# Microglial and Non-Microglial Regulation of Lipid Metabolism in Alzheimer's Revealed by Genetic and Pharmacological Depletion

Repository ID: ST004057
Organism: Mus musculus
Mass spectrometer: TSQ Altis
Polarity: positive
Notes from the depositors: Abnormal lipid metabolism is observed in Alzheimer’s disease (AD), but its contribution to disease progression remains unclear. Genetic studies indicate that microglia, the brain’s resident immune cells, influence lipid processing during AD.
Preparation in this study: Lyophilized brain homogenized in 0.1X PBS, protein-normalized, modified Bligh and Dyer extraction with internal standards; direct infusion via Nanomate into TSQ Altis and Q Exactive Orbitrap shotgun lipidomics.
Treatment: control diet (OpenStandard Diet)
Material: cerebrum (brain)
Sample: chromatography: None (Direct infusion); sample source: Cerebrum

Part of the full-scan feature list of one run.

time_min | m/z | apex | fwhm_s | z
6.35 | 877.5 | 2.5e5 | 16 | -
6.35 | 712.0 | 2.4e5 | 10 | -
6.35 | 973.8 | 2.2e5 | 68 | -
6.35 | 997.5 | 1.8e5 | 8 | -
6.35 | 978.1 | 1.6e5 | 31 | -
6.36 | 675.0 | 4.1e5 | 14 | -
6.36 | 903.9 | 2.7e5 | 10 | -
6.36 | 749.1 | 2.7e5 | 9 | -
6.36 | 666.0 | 1.8e5 | 18 | -
6.37 | 910.8 | 4.0e5 | 22 | -
6.37 | 721.7 | 3.7e5 | 4 | -
6.37 | 709.3 | 2.7e5 | 6 | -
6.37 | 684.2 | 2.3e5 | 10 | -
6.37 | 622.8 | 1.9e5 | 4 | -
6.39 | 970.5 | 2.3e5 | 12 | -
6.39 | 949.1 | 2.0e5 | 6 | 1
6.40 | 607.4 | 2.7e5 | 22 | -
6.40 | 944.3 | 2.3e5 | 6 | -
6.40 | 928.0 | 2.2e5 | 9 | -
6.41 | 989.2 | 2.4e5 | 14 | -
6.41 | 655.2 | 2.4e5 | 22 | -
6.41 | 650.0 | 2.3e5 | 14 | -
6.41 | 958.8 | 2.2e5 | 58 | -
6.41 | 987.2 | 2.1e5 | 16 | -
6.41 | 906.4 | 2.1e5 | 5 | -
6.41 | 917.3 | 2.1e5 | 10 | -
6.41 | 995.3 | 1.8e5 | 10 | -
6.43 | 846.2 | 3.5e5 | 13 | -
6.43 | 958.3 | 2.0e5 | 14 | -
6.43 | 939.1 | 1.9e5 | 13 | 1
6.43 | 652.8 | 1.8e5 | 7 | -
6.44 | 947.8 | 2.9e5 | 9 | -
6.44 | 937.0 | 2.5e5 | 12 | -
6.44 | 945.5 | 2.5e5 | 10 | -
6.44 | 611.8 | 2.4e5 | 13 | -
6.44 | 996.6 | 2.0e5 | 20 | -
6.44 | 954.4 | 1.8e5 | 10 | -
6.44 | 961.0 | 1.6e5 | 7 | -
6.45 | 674.1 | 3.5e5 | 14 | -
6.45 | 934.1 | 2.1e5 | 6 | -
